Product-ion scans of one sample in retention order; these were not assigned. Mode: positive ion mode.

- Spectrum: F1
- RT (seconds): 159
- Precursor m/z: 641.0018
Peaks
(275.069 32%)
(315.001 21%)
(373.963 18%)
(393.970 16%)
(478.011 28%)
(517.950 18%)
(550.875 34%)
(558.040 16%)
(564.912 16%)
(565.816 29%)
(579.051 21%)
(602.008 100%)
(602.066 52%)
(603.037 27%)
(619.955 22%)
(620.320 20%)
(623.024 18%)
(637.988 20%)

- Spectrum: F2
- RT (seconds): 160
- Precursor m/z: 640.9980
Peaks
(129.988 18%)
(327.988 14%)
(331.947 13%)
(335.151 16%)
(428.921 14%)
(435.994 21%)
(518.749 15%)
(526.769 13%)
(530.011 15%)
(537.995 39%)
(538.038 32%)
(540.007 16%)
(542.007 26%)
(544.294 31%)
(582.029 43%)
(598.403 18%)
(602.015 100%)
(603.088 15%)

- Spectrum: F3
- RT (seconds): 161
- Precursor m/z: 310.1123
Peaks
(182.074 10%)
(186.877 6%)
(207.083 11%)
(210.021 15%)
(210.059 8%)
(210.082 10%)
(211.044 9%)
(216.756 4%)
(238.079 100%)
(239.082 11%)
(240.091 7%)
(255.868 9%)
(282.062 28%)

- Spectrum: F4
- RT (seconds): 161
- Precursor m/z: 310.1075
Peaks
(182.048 6%)
(183.056 3%)
(186.048 3%)
(191.088 4%)
(210.051 15%)
(210.089 17%)
(210.217 3%)
(210.934 5%)
(211.062 3%)
(224.059 3%)
(236.064 7%)
(237.859 3%)
(238.085 100%)
(239.073 3%)
(239.093 4%)
(240.098 7%)
(252.904 3%)
(282.074 39%)

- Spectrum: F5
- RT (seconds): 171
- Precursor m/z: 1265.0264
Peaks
(248.008 8%)
(315.001 11%)
(621.909 7%)
(626.482 6%)
(643.930 11%)
(644.019 100%)
(644.161 10%)
(644.957 11%)
(645.003 13%)
(646.025 11%)
(866.169 8%)
(891.764 12%)
(934.642 9%)
(956.527 7%)
(994.844 10%)
(1098.711 8%)
(1122.582 15%)
(1169.595 6%)

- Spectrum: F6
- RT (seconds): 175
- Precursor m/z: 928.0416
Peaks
(307.004 100%)
(308.001 13%)
(309.010 32%)
(328.990 14%)
(526.933 10%)
(549.964 10%)
(607.000 17%)
(607.987 10%)
(608.970 20%)
(624.995 18%)
(626.016 24%)
(626.983 25%)
(644.012 49%)
(644.080 18%)
(698.980 10%)
(732.966 12%)
(789.974 12%)
(805.326 14%)

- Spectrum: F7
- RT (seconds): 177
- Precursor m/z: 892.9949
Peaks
(285.020 73%)
(307.004 33%)
(322.973 69%)
(328.993 59%)
(340.983 47%)
(359.034 31%)
(376.998 36%)
(377.030 30%)
(606.996 100%)
(607.991 80%)
(608.981 75%)
(610.995 44%)
(624.993 90%)
(625.028 89%)
(626.958 54%)
(627.034 39%)
(627.998 29%)
(628.987 29%)

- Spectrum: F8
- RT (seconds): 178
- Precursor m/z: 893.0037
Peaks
(156.009 42%)
(285.015 53%)
(307.002 72%)
(322.969 51%)
(324.962 21%)
(328.990 41%)
(340.975 31%)
(358.995 40%)
(360.980 35%)
(376.991 21%)
(468.016 21%)
(606.976 77%)
(607.996 34%)
(608.969 61%)
(609.969 28%)
(624.988 100%)
(626.984 58%)
(646.982 22%)

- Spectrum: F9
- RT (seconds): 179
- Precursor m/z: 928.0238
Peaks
(306.968 17%)
(307.008 100%)
(307.998 22%)
(308.966 18%)
(309.002 64%)
(328.987 35%)
(342.957 17%)
(358.983 15%)
(431.052 18%)
(472.921 16%)
(607.000 36%)
(608.976 21%)
(624.994 28%)
(626.006 15%)
(627.996 16%)
(628.989 24%)
(644.026 24%)
(647.056 19%)

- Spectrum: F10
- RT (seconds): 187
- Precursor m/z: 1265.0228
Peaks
(186.987 15%)
(539.651 6%)
(588.591 9%)
(621.773 11%)
(643.923 11%)
(643.997 100%)
(645.021 49%)
(645.078 10%)
(645.188 13%)
(697.990 6%)
(726.875 8%)
(841.996 8%)
(848.645 11%)
(881.191 18%)
(919.232 14%)
(1072.420 8%)
(1138.444 12%)
(1170.999 9%)

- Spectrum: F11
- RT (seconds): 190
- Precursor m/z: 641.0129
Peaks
(264.058 18%)
(272.126 21%)
(358.814 19%)
(371.971 20%)
(393.982 17%)
(425.848 24%)
(436.005 17%)
(487.778 20%)
(534.655 24%)
(550.948 20%)
(562.002 23%)
(564.738 18%)
(582.019 23%)
(592.379 22%)
(594.673 25%)
(601.948 20%)
(602.020 100%)
(603.023 21%)

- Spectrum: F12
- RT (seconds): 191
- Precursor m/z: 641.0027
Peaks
(185.949 35%)
(272.872 38%)
(310.013 27%)
(362.957 29%)
(396.854 36%)
(434.832 35%)
(462.221 22%)
(490.715 24%)
(492.149 34%)
(498.709 21%)
(519.922 21%)
(520.686 29%)
(531.706 35%)
(539.222 22%)
(601.914 45%)
(602.035 100%)
(603.052 27%)
(622.063 24%)

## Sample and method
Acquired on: maXis
Run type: standard
Method: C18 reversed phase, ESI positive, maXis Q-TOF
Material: sulfamethazine, sulfamethizole, sulfachloropyridazine, sulfadimethoxine, amitriptyline, coumarin-314
Data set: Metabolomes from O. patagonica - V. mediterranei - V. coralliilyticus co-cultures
